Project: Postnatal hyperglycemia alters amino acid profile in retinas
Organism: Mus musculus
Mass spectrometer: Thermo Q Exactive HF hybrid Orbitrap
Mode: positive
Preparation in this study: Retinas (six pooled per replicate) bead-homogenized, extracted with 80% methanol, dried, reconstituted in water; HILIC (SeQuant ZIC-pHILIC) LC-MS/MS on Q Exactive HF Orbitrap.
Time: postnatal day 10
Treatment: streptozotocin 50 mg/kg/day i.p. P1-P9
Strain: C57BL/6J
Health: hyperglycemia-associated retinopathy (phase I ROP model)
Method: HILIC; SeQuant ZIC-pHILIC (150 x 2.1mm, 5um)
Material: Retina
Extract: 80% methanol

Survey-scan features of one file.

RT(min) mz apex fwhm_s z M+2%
7.88 248.2191 9.3e4 18 - -
7.88 86.1113 9.2e4 17 - -
7.88 327.1985 8.7e4 8 - -
7.88 70.0658 8.5e4 17 - -
7.88 218.1384 7.9e4 16 - -
7.88 343.1895 7.5e4 16 - -
7.88 89.0733 5.1e4 11 - -
7.91 118.1568 3.2e5 13 - -
7.91 280.1387 2.7e5 19 - -
7.91 159.0275 1.5e5 22 - -
7.91 290.9787 6.7e4 13 - -
7.91 332.1636 5.1e4 23 - -
7.91 69.8125 4.1e4 14 - -
7.91 371.1919 4.0e4 8 - -
7.93 418.1389 2.9e5 16 - -
7.93 248.0774 9.5e4 14 - -
7.93 118.4397 9.2e4 18 - -
7.93 117.7344 9.1e4 16 - -
7.93 517.1419 4.9e4 8 - -
7.93 348.1694 4.7e4 16 - -
7.96 201.0867 2.3e5 18 - -
7.96 424.1526 8.7e4 14 - -
7.96 150.1581 8.2e4 4 - -
7.96 309.0417 8.1e4 19 - -
7.96 338.1375 7.0e4 11 - -
7.96 100.0762 6.0e4 18 - -
7.96 279.1588 4.1e4 75 - -
7.96 234.9822 3.5e4 6 - -
7.98 118.0644 3.9e5 6 - -
7.98 194.0219 2.1e5 23 - -
7.98 175.0713 2.1e5 16 - -
7.98 500.7510 1.1e5 16 2 -
7.98 443.7299 8.6e4 8 - -
7.98 125.0824 7.4e4 9 - -
7.98 393.1763 7.0e4 6 - -
7.98 200.0359 5.6e4 20 - -
7.98 110.0716 5.3e4 10 - -
7.98 250.1561 5.2e4 9 - -
8.01 205.0818 2.4e5 7 - -
8.01 495.1595 9.3e4 14 - -
8.01 193.0947 8.0e4 29 - -
8.01 214.0990 7.7e4 35 - -
8.01 236.0725 7.0e4 30 - -
8.01 192.0241 5.3e4 13 - -
8.01 190.0745 5.0e4 19 - -
8.01 228.0353 4.8e4 17 - -
8.01 88.0400 4.7e4 6 - -
8.03 121.0399 2.2e5 14 - -
8.03 129.1023 2.0e5 16 - -
8.03 139.0794 1.5e5 10 - -
8.03 133.0592 1.3e5 12 - -
8.03 227.0638 9.8e4 14 - -
8.03 93.0453 8.2e4 17 - -
8.03 140.0471 7.9e4 12 - -
8.03 91.0548 5.0e4 12 - -
8.03 160.0967 4.6e4 14 - -
8.03 329.0048 3.3e4 68 - -
8.06 172.0401 8.5e4 14 - -
8.06 157.0784 8.3e4 11 - -
8.06 158.0765 6.6e4 15 - -
8.06 202.1799 5.4e4 40 - -
8.06 376.1297 3.8e4 14 - -
8.06 194.1175 3.7e4 27 - -
8.08 205.0432 3.7e5 12 1 -
8.08 205.1493 3.6e5 10 - -
8.08 243.0528 3.4e5 16 1 -
8.08 132.0810 2.8e5 16 - -
8.08 129.0660 2.8e5 18 - -
8.08 87.0269 2.0e5 15 - -
8.08 188.1164 1.6e5 10 - -
8.08 194.0843 1.3e5 97 - -
8.08 354.1478 7.5e4 14 - -
8.08 114.0554 6.5e4 12 - -
8.08 191.0845 6.5e4 11 - -
8.08 134.0313 6.1e4 15 - -
8.08 253.0063 5.6e4 17 - -
8.08 91.0403 5.2e4 17 - -
8.08 367.1596 4.6e4 18 - -
8.08 189.0675 4.3e4 16 - -
8.08 875.9184 4.2e4 13 - -
8.08 301.6724 4.1e4 10 - -
8.08 218.1536 3.9e4 28 - -
8.08 246.1234 3.9e4 14 - -
8.08 115.0546 3.4e4 12 - -
8.11 176.1280 2.5e5 17 1 -
8.11 206.0944 2.4e5 16 1 -
8.11 157.0713 1.8e5 15 - -
8.11 140.0443 9.6e4 12 - -
8.11 222.7951 6.5e4 10 - -
8.11 529.2624 5.4e4 18 - -
8.11 111.0595 3.9e4 8 - -
8.11 174.1124 3.3e4 18 - -
8.13 144.0808 4.3e5 16 1 -
8.13 147.0765 3.6e5 15 - -
8.13 156.0373 2.3e5 18 - -
8.13 151.0554 2.2e5 15 - -
8.13 170.0599 1.5e5 16 - -
8.13 295.1285 1.4e5 18 1 -
8.13 107.0659 1.3e5 17 - -
8.13 361.1458 1.3e5 15 - -
